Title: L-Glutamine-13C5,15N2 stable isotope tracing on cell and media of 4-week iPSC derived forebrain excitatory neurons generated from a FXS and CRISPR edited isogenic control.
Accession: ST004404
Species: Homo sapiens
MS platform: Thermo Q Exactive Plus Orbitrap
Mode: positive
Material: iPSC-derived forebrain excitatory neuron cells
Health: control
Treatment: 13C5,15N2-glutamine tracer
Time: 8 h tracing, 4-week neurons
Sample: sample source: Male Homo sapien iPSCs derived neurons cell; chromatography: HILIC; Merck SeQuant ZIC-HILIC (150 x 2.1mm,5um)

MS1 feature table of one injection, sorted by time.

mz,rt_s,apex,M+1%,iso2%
189.123,446,6.5e4,-,-
313.176,446,6.3e4,-,-
266.123,447,3.7e5,-,-
226.108,447,3.5e5,-,-
263.070,447,1.5e5,-,-
322.089,447,1.4e5,-,-
231.145,447,8.4e4,-,-
132.077,447,7.9e4,-,-
268.104,447,7.8e4,-,-
133.080,447,6.9e4,-,-
191.093,447,6.2e4,-,-
386.092,449,3.1e5,-,-
629.175,449,2.4e5,-,-
381.150,449,2.1e5,-,-
342.056,449,1.7e5,-,-
216.232,449,1.3e5,-,-
168.138,449,1.2e5,-,-
340.065,449,1.0e5,-,-
607.194,450,4.1e5,-,-
494.165,450,2.0e5,-,-
233.107,450,1.9e5,-,-
163.108,450,5.5e4,-,-
403.132,452,6.0e5,-,-
542.199,452,2.6e5,31,-
364.121,452,2.4e5,-,-
112.095,452,1.7e5,-,-
158.165,452,1.4e5,-,-
75.056,452,1.3e5,-,-
137.071,452,1.1e5,-,-
187.108,452,1.1e5,-,-
186.113,452,1.1e5,-,-
134.071,452,1.1e5,-,-
149.060,452,1.1e5,-,-
181.097,452,1.0e5,-,-
156.150,452,9.3e4,-,-
101.116,452,8.6e4,-,-
71.033,452,8.1e4,-,-
86.098,452,7.9e4,-,-
105.074,452,6.1e4,-,-
515.189,453,7.3e5,19,-
85.029,453,4.8e5,-,-
593.197,453,4.8e5,29,-
525.209,453,3.2e5,-,-
114.055,453,3.0e5,-,-
601.176,453,2.8e5,-,-
190.107,453,2.6e5,-,-
472.183,453,2.4e5,-,-
503.227,453,2.3e5,-,-
469.171,453,1.8e5,-,-
156.066,453,1.5e5,-,-
571.215,453,1.4e5,-,-
236.113,453,1.4e5,-,-
256.115,453,1.3e5,-,-
119.086,453,1.3e5,-,-
213.123,453,1.2e5,-,-
299.018,453,1.2e5,-,-
360.096,453,1.2e5,-,-
382.078,453,1.0e5,-,-
222.122,453,9.5e4,-,-
187.080,453,8.5e4,-,-
470.167,454,7.5e5,-,-
313.086,454,5.8e5,-,-
260.110,454,4.1e5,-,-
585.197,454,3.7e5,-,-
247.140,454,3.2e5,-,-
465.156,454,2.0e5,-,-
290.064,454,2.0e5,-,-
76.024,454,1.9e5,-,-
493.206,454,1.9e5,-,-
592.201,454,1.8e5,-,-
131.082,454,1.4e5,-,-
242.100,454,1.3e5,-,-
280.169,454,1.3e5,-,-
137.065,454,1.3e5,-,-
73.200,454,9.8e4,-,-
491.153,456,4.2e5,-,-
70.529,456,3.9e5,-,-
508.124,456,2.3e5,-,-
354.079,456,1.9e5,-,-
520.217,456,1.7e5,-,-
347.094,456,1.5e5,-,-
72.045,456,1.5e5,-,-
82.066,456,1.3e5,-,-
94.066,456,1.3e5,-,-
198.076,456,1.0e5,-,-
97.992,456,9.3e4,-,-
241.129,456,6.9e4,-,-
638.244,457,3.7e5,-,-
142.134,457,2.1e5,-,-
89.071,457,1.6e5,-,-
276.065,457,1.4e5,-,-
217.083,457,1.0e5,-,-
98.061,459,6.6e5,-,-
145.050,459,5.6e5,-,-
277.062,459,3.9e5,-,-
250.568,459,3.1e5,-,-
484.151,459,2.8e5,-,-
309.165,459,2.7e5,-,-
178.071,459,2.3e5,-,-
672.211,459,2.1e5,-,-
